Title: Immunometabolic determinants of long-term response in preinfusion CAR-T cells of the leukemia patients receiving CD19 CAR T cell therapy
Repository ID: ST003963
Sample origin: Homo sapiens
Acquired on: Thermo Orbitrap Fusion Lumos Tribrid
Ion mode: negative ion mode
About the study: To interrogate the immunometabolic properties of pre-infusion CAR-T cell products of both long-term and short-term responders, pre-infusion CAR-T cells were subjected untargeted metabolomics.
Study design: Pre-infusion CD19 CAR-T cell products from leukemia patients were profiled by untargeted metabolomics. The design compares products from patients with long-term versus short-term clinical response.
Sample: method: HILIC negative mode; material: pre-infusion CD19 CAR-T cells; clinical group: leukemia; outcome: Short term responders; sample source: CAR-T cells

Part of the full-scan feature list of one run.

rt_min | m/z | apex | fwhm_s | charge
9.02 | 248.8659 | 3.2e4 | 6 | -
9.02 | 173.9578 | 3.1e4 | 11 | -
9.02 | 576.8055 | 2.8e4 | 9 | -
9.03 | 460.0279 | 7.5e4 | 4 | -
9.03 | 482.0096 | 7.5e4 | 4 | -
9.03 | 246.9502 | 5.3e4 | 8 | -
9.03 | 384.0329 | 4.9e4 | 4 | -
9.03 | 299.0185 | 3.8e4 | 7 | -
9.04 | 456.8465 | 1.2e5 | 10 | -
9.04 | 292.8916 | 3.8e4 | 7 | -
9.04 | 368.8245 | 2.7e4 | 10 | -
9.04 | 136.9646 | 2.6e4 | 6 | -
9.05 | 356.9996 | 9.6e4 | 5 | -
9.05 | 423.0548 | 7.7e4 | 4 | -
9.05 | 260.9756 | 4.6e4 | 10 | -
9.06 | 325.0777 | 2.8e5 | 4 | 1
9.06 | 195.0344 | 6.9e4 | 19 | -
9.06 | 378.9814 | 5.2e4 | 6 | -
9.07 | 133.0143 | 2.6e5 | 12 | -
9.07 | 73.0295 | 1.8e5 | 5 | -
9.07 | 166.9752 | 1.3e5 | 5 | -
9.07 | 195.0365 | 6.9e4 | 13 | -
9.07 | 463.0666 | 3.6e4 | 2 | -
9.07 | 191.0097 | 3.3e4 | 4 | -
9.08 | 577.0036 | 5.5e4 | 5 | -
9.08 | 191.0299 | 4.6e4 | 8 | -
9.08 | 178.2909 | 4.4e4 | 5 | -
9.08 | 694.9992 | 3.1e4 | 6 | -
9.09 | 197.0494 | 2.3e5 | 55 | -
9.09 | 119.0170 | 2.0e5 | 2 | -
9.09 | 553.0583 | 8.0e4 | 5 | -
9.09 | 89.8135 | 6.1e4 | 3 | -
9.09 | 525.0862 | 4.4e4 | 4 | -
9.09 | 289.0677 | 4.3e4 | 3 | -
9.09 | 466.0420 | 3.1e4 | 4 | -
9.09 | 271.0575 | 3.0e4 | 2 | -
9.10 | 201.6818 | 1.8e5 | 5 | -
9.10 | 723.2029 | 1.0e5 | 6 | 1
9.10 | 399.0602 | 6.9e4 | 6 | -
9.10 | 673.0170 | 5.2e4 | 6 | -
9.10 | 208.9837 | 3.9e4 | 11 | -
9.10 | 413.0244 | 3.7e4 | 8 | -
9.10 | 112.0122 | 3.3e4 | 46 | -
9.10 | 157.0619 | 2.5e4 | 91 | -
9.11 | 737.1984 | 2.6e5 | 4 | 1
9.11 | 202.0517 | 1.9e5 | 3 | -
9.11 | 115.0401 | 1.9e5 | 8 | -
9.11 | 202.4734 | 1.9e5 | 6 | -
9.11 | 112.0152 | 1.7e5 | 7 | -
9.11 | 617.1344 | 1.5e5 | 5 | 1
9.11 | 94.9806 | 1.4e5 | 5 | -
9.11 | 201.0712 | 1.4e5 | 5 | -
9.11 | 201.3524 | 1.3e5 | 8 | -
9.11 | 131.0350 | 9.0e4 | 5 | -
9.11 | 89.2776 | 7.9e4 | 6 | -
9.11 | 499.0446 | 5.8e4 | 8 | -
9.11 | 739.1627 | 3.2e4 | 6 | -
9.12 | 439.1072 | 2.7e5 | 6 | 1
9.12 | 112.9993 | 2.7e5 | 4 | -
9.12 | 202.1025 | 2.1e5 | 6 | -
9.12 | 116.0254 | 1.8e5 | 10 | -
9.12 | 129.0558 | 1.7e5 | 17 | -
9.12 | 201.3515 | 1.6e5 | 4 | -
9.12 | 202.8094 | 1.4e5 | 7 | -
9.12 | 95.0251 | 1.3e5 | 5 | -
9.12 | 100.0040 | 1.1e5 | 9 | -
9.12 | 89.2758 | 9.8e4 | 6 | -
9.12 | 89.8136 | 8.6e4 | 5 | -
9.12 | 497.0377 | 5.0e4 | 5 | -
9.12 | 177.0342 | 4.8e4 | 50 | -
9.12 | 639.1169 | 4.3e4 | 4 | -
9.12 | 132.0382 | 4.1e4 | 41 | -
9.12 | 133.0021 | 3.9e4 | 6 | -
9.12 | 722.2072 | 2.9e4 | 7 | -
9.12 | 106.0776 | 2.7e4 | 20 | -
9.13 | 202.0995 | 1.8e5 | 7 | -
9.13 | 202.0430 | 1.7e5 | 5 | -
9.13 | 116.0353 | 1.3e5 | 64 | -
9.13 | 575.0396 | 1.1e5 | 7 | -
9.13 | 109.0408 | 6.8e4 | 125 | -
9.13 | 176.0281 | 4.7e4 | 30 | -
9.13 | 411.0232 | 4.3e4 | 5 | -
9.13 | 356.1788 | 2.8e4 | 8 | -
9.14 | 597.0224 | 2.2e5 | 8 | 1
9.14 | 355.0887 | 1.9e5 | 6 | -
9.14 | 289.0330 | 9.8e4 | 7 | -
9.14 | 310.9573 | 7.6e4 | 2 | -
9.14 | 89.0213 | 5.5e4 | 33 | -
9.14 | 214.9420 | 3.8e4 | 6 | -
9.14 | 606.9783 | 2.9e4 | 7 | -
9.15 | 252.9519 | 5.7e4 | 6 | -
9.15 | 131.0826 | 5.6e4 | 13 | -
9.15 | 312.9190 | 4.5e4 | 5 | -
9.16 | 173.1044 | 2.6e5 | 7 | 1
9.16 | 91.0302 | 1.4e5 | 8 | -
9.16 | 232.9522 | 1.1e5 | 6 | -
9.16 | 202.4762 | 9.7e4 | 5 | -
9.16 | 102.0197 | 9.3e4 | 11 | -
9.16 | 178.2929 | 6.2e4 | 8 | -
9.16 | 136.9645 | 3.8e4 | 5 | -
9.16 | 151.0549 | 3.5e4 | 30 | -
9.16 | 181.0379 | 2.9e4 | 6 | -
9.17 | 201.6858 | 1.3e5 | 7 | -
9.17 | 325.0345 | 7.5e4 | 3 | -
9.17 | 212.9709 | 5.2e4 | 11 | -
9.17 | 191.0282 | 4.1e4 | 18 | -
9.17 | 461.0782 | 4.0e4 | 12 | -
9.17 | 120.0605 | 3.9e4 | 137 | -
9.17 | 316.9677 | 2.9e4 | 7 | -
9.18 | 202.1151 | 5.5e4 | 9 | -
9.18 | 196.9509 | 3.3e4 | 11 | -
9.18 | 252.9420 | 3.1e4 | 5 | -
9.18 | 229.0121 | 3.0e4 | 10 | -
9.18 | 463.0667 | 2.9e4 | 3 | -
9.19 | 119.0170 | 2.0e5 | 7 | -
9.19 | 98.9738 | 6.0e4 | 10 | -
9.19 | 290.9680 | 3.7e4 | 4 | -
9.19 | 293.0633 | 3.7e4 | 5 | -
9.19 | 243.8637 | 3.0e4 | 12 | -
9.19 | 296.8948 | 2.6e4 | 22 | -
9.20 | 124.1219 | 2.1e5 | 3 | -
9.20 | 184.9857 | 1.4e5 | 10 | -
9.20 | 94.9806 | 1.4e5 | 4 | -
9.20 | 628.0574 | 9.2e4 | 4 | -
9.20 | 195.0344 | 7.0e4 | 36 | -
9.20 | 356.8619 | 4.9e4 | 10 | -
9.20 | 726.0354 | 3.2e4 | 3 | -
9.20 | 115.0310 | 2.6e4 | 57 | -
9.21 | 140.0118 | 2.8e5 | 19 | -
9.21 | 312.8911 | 1.3e5 | 10 | -
9.21 | 145.0983 | 8.5e4 | 7 | -
9.21 | 334.8798 | 7.0e4 | 10 | -
9.21 | 196.8948 | 4.1e4 | 7 | -
9.22 | 318.8768 | 6.6e4 | 33 | -
9.22 | 202.1119 | 2.9e4 | 3 | -
9.23 | 336.8874 | 2.8e5 | 34 | -
9.23 | 91.0302 | 1.3e5 | 9 | -
9.23 | 237.9887 | 9.1e4 | 13 | -
9.23 | 131.0350 | 7.9e4 | 12 | -
9.23 | 434.8643 | 7.7e4 | 14 | -
9.23 | 244.1415 | 6.2e4 | 5 | -
9.23 | 202.0473 | 5.9e4 | 5 | -
9.23 | 390.8688 | 3.7e4 | 7 | -
9.23 | 467.0353 | 3.0e4 | 7 | -
9.24 | 95.0251 | 1.1e5 | 5 | -
9.24 | 259.9705 | 7.5e4 | 14 | -
9.24 | 246.9501 | 5.2e4 | 12 | -
9.24 | 176.9434 | 4.0e4 | 11 | -
9.24 | 444.8201 | 3.1e4 | 12 | -
9.25 | 124.1219 | 2.0e5 | 4 | -
9.25 | 613.1409 | 1.0e5 | 4 | 1
9.25 | 191.0300 | 4.2e4 | 13 | -
9.25 | 278.9496 | 3.6e4 | 11 | -
9.25 | 123.9021 | 3.0e4 | 54 | -
9.25 | 363.0348 | 2.9e4 | 4 | -
9.26 | 96.9760 | 5.1e4 | 6 | -
9.26 | 255.9127 | 2.7e4 | 11 | -
9.27 | 337.0826 | 1.0e5 | 4 | -
9.27 | 296.8695 | 3.3e4 | 11 | -
9.27 | 202.1089 | 3.0e4 | 8 | -
9.28 | 133.0143 | 2.3e5 | 4 | -
9.28 | 103.0037 | 8.2e4 | 2 | -
9.28 | 175.0248 | 8.0e4 | 4 | -
9.28 | 238.9105 | 5.4e4 | 13 | -
9.28 | 346.8428 | 4.8e4 | 32 | -
9.28 | 236.9782 | 4.4e4 | 4 | -
9.28 | 253.9241 | 3.0e4 | 16 | -
9.28 | 302.0517 | 2.9e4 | 5 | -
9.29 | 201.0260 | 9.4e4 | 20 | -
9.29 | 456.8465 | 8.3e4 | 12 | -
9.29 | 112.9373 | 4.9e4 | 3 | -
9.29 | 466.8014 | 3.2e4 | 32 | -
9.29 | 204.0142 | 2.5e4 | 5 | -
9.29 | 280.0356 | 6.2e4 | 22 | -
9.29 | 372.8581 | 4.5e4 | 4 | -
9.29 | 426.0225 | 4.4e4 | 25 | -
9.29 | 258.9500 | 4.4e4 | 12 | -
9.29 | 320.0625 | 4.0e4 | 5 | -
9.29 | 235.9132 | 3.8e4 | 11 | -
9.29 | 357.9476 | 3.5e4 | 14 | -
9.29 | 532.8415 | 3.4e4 | 13 | -
9.29 | 217.9894 | 2.9e4 | 14 | -
9.29 | 236.9104 | 2.5e4 | 6 | -
9.30 | 168.0432 | 8.2e4 | 24 | -
9.30 | 195.0365 | 6.4e4 | 15 | -
9.30 | 202.0479 | 5.3e4 | 6 | -
9.30 | 196.9766 | 4.4e4 | 4 | -
9.30 | 554.8229 | 2.6e4 | 32 | -
9.31 | 124.1220 | 2.0e5 | 6 | -
9.31 | 256.9498 | 2.5e4 | 32 | -
9.32 | 201.6855 | 6.2e4 | 5 | -
9.32 | 373.0988 | 2.5e4 | 5 | -
9.33 | 95.0251 | 1.2e5 | 5 | -
9.33 | 98.9558 | 1.2e5 | 2 | -
9.33 | 275.0885 | 6.1e4 | 3 | -
9.33 | 202.1136 | 2.8e4 | 3 | -
9.33 | 191.0097 | 2.5e4 | 4 | -
9.34 | 116.0255 | 1.6e5 | 31 | -
9.35 | 587.0298 | 5.8e4 | 3 | -
9.35 | 201.6826 | 3.9e4 | 4 | -
9.36 | 88.0040 | 2.3e5 | 14 | -
9.36 | 129.0558 | 1.5e5 | 6 | -
9.36 | 242.0799 | 8.8e4 | 24 | -
9.36 | 294.9934 | 2.9e4 | 22 | -
9.36 | 252.9151 | 2.7e4 | 5 | -
9.37 | 216.9189 | 2.3e5 | 5 | -
9.37 | 455.0717 | 1.5e5 | 4 | 1
9.37 | 79.9573 | 9.5e4 | 5 | -
9.37 | 265.9194 | 6.9e4 | 6 | -
9.37 | 252.9424 | 6.3e4 | 4 | -
9.37 | 254.9041 | 6.0e4 | 4 | -
9.37 | 314.8958 | 4.4e4 | 5 | -
9.37 | 196.9237 | 2.9e4 | 3 | -
9.37 | 174.9376 | 2.2e5 | 5 | -
9.37 | 216.9093 | 9.8e4 | 3 | -
9.37 | 97.9595 | 6.4e4 | 5 | -
9.37 | 200.9453 | 4.2e4 | 6 | -
9.37 | 358.8596 | 2.7e4 | 5 | -
9.38 | 238.9008 | 9.6e4 | 6 | -
9.38 | 336.8777 | 6.0e4 | 5 | -
9.38 | 178.9633 | 4.8e4 | 5 | -
9.38 | 210.9006 | 2.5e4 | 7 | -
9.39 | 85.0044 | 2.4e5 | 3 | -
9.40 | 91.0302 | 1.2e5 | 4 | -
9.40 | 354.0615 | 1.1e5 | 3 | -
9.40 | 78.9612 | 6.0e4 | 17 | -
9.41 | 121.0296 | 1.6e5 | 6 | -
9.41 | 131.0350 | 6.5e4 | 6 | -
9.41 | 588.0755 | 2.9e4 | 3 | -
9.41 | 202.0272 | 2.8e4 | 3 | -
9.42 | 88.0041 | 2.2e5 | 15 | -
9.43 | 124.1220 | 2.1e5 | 14 | -
9.43 | 96.9760 | 5.6e4 | 10 | -
9.43 | 299.0185 | 5.2e4 | 32 | -
9.44 | 455.0807 | 6.4e4 | 9 | -
9.44 | 201.6828 | 6.0e4 | 10 | -
9.44 | 154.0624 | 2.5e4 | 35 | -
9.45 | 195.0366 | 5.6e4 | 17 | -
9.46 | 338.0664 | 7.8e4 | 4 | -
9.46 | 114.0276 | 2.8e5 | 6 | -
9.46 | 191.0300 | 3.1e4 | 18 | -
9.47 | 85.0044 | 2.6e5 | 5 | -
9.47 | 115.0401 | 2.0e5 | 25 | -
9.47 | 202.0567 | 1.9e5 | 3 | -
9.47 | 140.0118 | 1.6e5 | 4 | -
9.47 | 202.0612 | 1.6e5 | 6 | -
9.47 | 121.0296 | 1.6e5 | 6 | -
9.47 | 91.0302 | 1.3e5 | 6 | -
9.47 | 292.8916 | 1.0e5 | 26 | -
9.47 | 202.1026 | 8.0e4 | 4 | -
9.47 | 202.0516 | 4.6e4 | 5 | -
9.47 | 368.8247 | 4.4e4 | 21 | -
9.47 | 98.9739 | 4.2e4 | 6 | -
9.47 | 358.8696 | 3.5e4 | 13 | -
9.47 | 286.9451 | 3.5e4 | 17 | -
9.47 | 89.8136 | 3.2e4 | 3 | -
9.48 | 119.0170 | 2.0e5 | 56 | -
9.48 | 101.0245 | 1.3e5 | 19 | -
9.48 | 296.0380 | 2.6e4 | 7 | -
9.50 | 133.0143 | 2.6e5 | 10 | -
9.50 | 73.0295 | 2.1e5 | 37 | -
9.50 | 175.0248 | 1.4e5 | 2 | -
9.50 | 103.0038 | 1.2e5 | 3 | -
9.50 | 131.0350 | 9.0e4 | 6 | -
9.50 | 189.0403 | 2.6e4 | 8 | -
9.51 | 96.9755 | 4.7e4 | 3 | -
9.52 | 256.8956 | 3.6e4 | 23 | -
9.53 | 202.0267 | 3.3e4 | 3 | -
9.54 | 111.0201 | 2.7e5 | 3 | -
9.55 | 114.0277 | 2.4e5 | 6 | -
9.56 | 131.0350 | 6.9e4 | 3 | -
9.56 | 274.9054 | 3.7e4 | 34 | -
9.57 | 174.9543 | 4.3e4 | 24 | -
9.58 | 260.9756 | 5.8e4 | 37 | -
9.58 | 234.9214 | 3.9e4 | 28 | -
9.58 | 338.8987 | 3.5e4 | 23 | -
9.58 | 314.9277 | 3.4e4 | 23 | -
9.58 | 370.8688 | 3.4e4 | 14 | -
9.58 | 236.9783 | 3.3e4 | 13 | -
9.58 | 604.0710 | 3.0e4 | 3 | -
9.58 | 257.0280 | 2.9e4 | 3 | -
9.59 | 94.9807 | 1.6e5 | 24 | -
9.59 | 154.9474 | 1.5e5 | 55 | -
9.59 | 298.9316 | 7.3e4 | 35 | -
9.59 | 233.9242 | 5.1e4 | 58 | -
9.59 | 263.9398 | 4.0e4 | 25 | -
9.59 | 98.9739 | 3.4e4 | 12 | -
9.59 | 248.8659 | 2.8e4 | 36 | -
9.61 | 202.4767 | 2.8e4 | 6 | -
9.63 | 140.0119 | 1.0e5 | 14 | -
9.63 | 318.5118 | 3.7e4 | 5 | -
9.63 | 124.1220 | 2.0e5 | 5 | -
9.64 | 310.9022 | 5.5e4 | 38 | -
9.64 | 330.8695 | 4.8e4 | 36 | -
9.64 | 292.9458 | 3.9e4 | 52 | -
9.64 | 270.8477 | 2.6e4 | 22 | -
9.65 | 128.0354 | 1.7e5 | 8 | -
9.65 | 334.8731 | 6.8e4 | 23 | -
9.65 | 78.9610 | 5.8e4 | 4 | -
9.65 | 174.9545 | 4.8e4 | 47 | -
9.65 | 282.9577 | 2.9e4 | 20 | -
9.66 | 115.0401 | 1.7e5 | 3 | -
9.66 | 256.9611 | 7.2e4 | 42 | -
9.67 | 129.0558 | 1.4e5 | 19 | -
9.67 | 371.0832 | 2.6e4 | 6 | -
9.68 | 85.0044 | 2.4e5 | 6 | -
9.68 | 91.0302 | 1.4e5 | 3 | -
9.69 | 579.0277 | 5.1e4 | 3 | -
9.69 | 201.6876 | 2.7e4 | 4 | -
9.71 | 111.0201 | 2.8e5 | 2 | -
9.71 | 114.0197 | 1.1e5 | 28 | -
9.73 | 98.0248 | 1.2e5 | 25 | -
9.73 | 175.0248 | 9.8e4 | 2 | -
9.73 | 202.0890 | 2.1e5 | 12 | -
9.73 | 73.0295 | 1.9e5 | 9 | -
9.73 | 91.0302 | 1.3e5 | 3 | -
9.74 | 85.0044 | 2.4e5 | 10 | -
9.75 | 128.0354 | 1.6e5 | 4 | -
9.75 | 166.9838 | 2.8e4 | 95 | -
9.76 | 88.0041 | 2.2e5 | 4 | -
9.76 | 201.6835 | 5.8e4 | 6 | -
9.76 | 320.9010 | 2.5e4 | 21 | -
9.77 | 124.1220 | 1.9e5 | 5 | -
9.77 | 202.1087 | 7.7e4 | 3 | -
9.77 | 202.1025 | 7.4e4 | 17 | -
9.77 | 202.0464 | 7.0e4 | 5 | -
9.77 | 314.8931 | 5.3e4 | 20 | -
9.77 | 89.8136 | 3.6e4 | 7 | -
9.77 | 130.9574 | 2.7e4 | 23 | -
9.77 | 235.9537 | 2.5e4 | 13 | -
9.78 | 298.9190 | 6.4e4 | 20 | 1
9.78 | 261.9644 | 3.3e4 | 22 | -
9.79 | 196.9947 | 9.6e4 | 51 | -
9.79 | 208.9344 | 9.0e4 | 22 | -
9.79 | 202.0581 | 8.2e4 | 11 | -
9.79 | 173.9576 | 6.7e4 | 45 | -
9.79 | 280.9083 | 5.1e4 | 19 | -
9.79 | 359.0147 | 4.5e4 | 19 | -
9.79 | 336.9502 | 4.1e4 | 18 | -
9.79 | 434.8514 | 2.8e4 | 6 | -
9.80 | 178.9602 | 2.3e5 | 20 | 1
9.80 | 88.0040 | 2.1e5 | 3 | -
9.80 | 121.0296 | 1.7e5 | 18 | -
9.80 | 276.9370 | 1.3e5 | 20 | -
9.80 | 231.9784 | 9.9e4 | 111 | -
9.80 | 314.9153 | 4.3e4 | 20 | -
9.80 | 201.0710 | 4.3e4 | 18 | -
9.80 | 402.9749 | 3.5e4 | 15 | -
9.80 | 292.9039 | 3.1e4 | 16 | -
9.80 | 358.9276 | 3.0e4 | 13 | -
9.80 | 202.1161 | 2.8e4 | 5 | -
9.81 | 320.9717 | 8.3e4 | 13 | 1
9.81 | 255.9487 | 4.4e4 | 19 | -
9.82 | 260.9631 | 2.3e5 | 23 | -
9.82 | 124.1219 | 1.9e5 | 3 | -
9.82 | 95.0251 | 1.4e5 | 31 | -
9.82 | 343.0371 | 8.6e4 | 14 | -
9.82 | 258.9263 | 7.9e4 | 20 | 1
9.82 | 184.0102 | 5.5e4 | 19 | -
9.82 | 262.9605 | 3.3e4 | 21 | -
9.82 | 114.0197 | 1.1e5 | 5 | -
9.82 | 284.0302 | 4.0e4 | 19 | -
9.82 | 176.9810 | 3.2e4 | 15 | -
9.82 | 159.0150 | 2.6e4 | 18 | -
9.83 | 379.0038 | 1.1e5 | 13 | 1
9.83 | 187.0100 | 6.1e4 | 19 | -
9.83 | 199.0105 | 5.1e4 | 11 | -
9.83 | 215.0044 | 2.8e4 | 18 | -
9.84 | 342.9663 | 5.5e4 | 25 | -
9.84 | 278.9857 | 4.0e4 | 28 | -
9.84 | 344.0387 | 2.8e4 | 14 | -
9.85 | 204.0259 | 3.3e4 | 19 | -
9.86 | 124.1219 | 2.1e5 | 3 | -
9.86 | 202.0994 | 1.1e5 | 3 | -
9.86 | 202.4744 | 9.1e4 | 5 | -
9.86 | 201.6863 | 8.3e4 | 3 | -
9.86 | 210.9312 | 4.0e4 | 26 | -
9.86 | 89.8136 | 3.3e4 | 10 | -
9.87 | 128.0354 | 1.7e5 | 8 | -
9.87 | 350.9327 | 2.6e4 | 25 | -
9.88 | 73.0295 | 1.5e5 | 3 | -
9.88 | 277.9378 | 2.5e4 | 12 | -
9.89 | 112.9993 | 2.6e5 | 4 | -
9.89 | 285.0260 | 3.4e4 | 20 | -
9.90 | 410.9539 | 4.1e4 | 23 | -
9.90 | 365.0315 | 3.2e4 | 20 | -
9.91 | 283.0284 | 2.1e5 | 20 | -
9.91 | 254.9484 | 1.9e5 | 20 | -
9.91 | 101.0244 | 1.2e5 | 3 | -
9.91 | 236.9922 | 1.0e5 | 15 | -
9.91 | 220.9707 | 5.5e4 | 22 | -
9.91 | 381.0018 | 3.2e4 | 13 | -
9.91 | 124.1219 | 1.9e5 | 3 | -
9.91 | 202.0486 | 4.8e4 | 5 | -
9.92 | 88.0040 | 2.3e5 | 6 | -
9.92 | 129.0558 | 1.5e5 | 12 | -
9.92 | 256.9457 | 3.8e4 | 16 | -
9.93 | 115.0401 | 1.8e5 | 15 | -
9.93 | 91.0302 | 1.5e5 | 8 | -
9.94 | 202.0931 | 1.6e5 | 8 | -
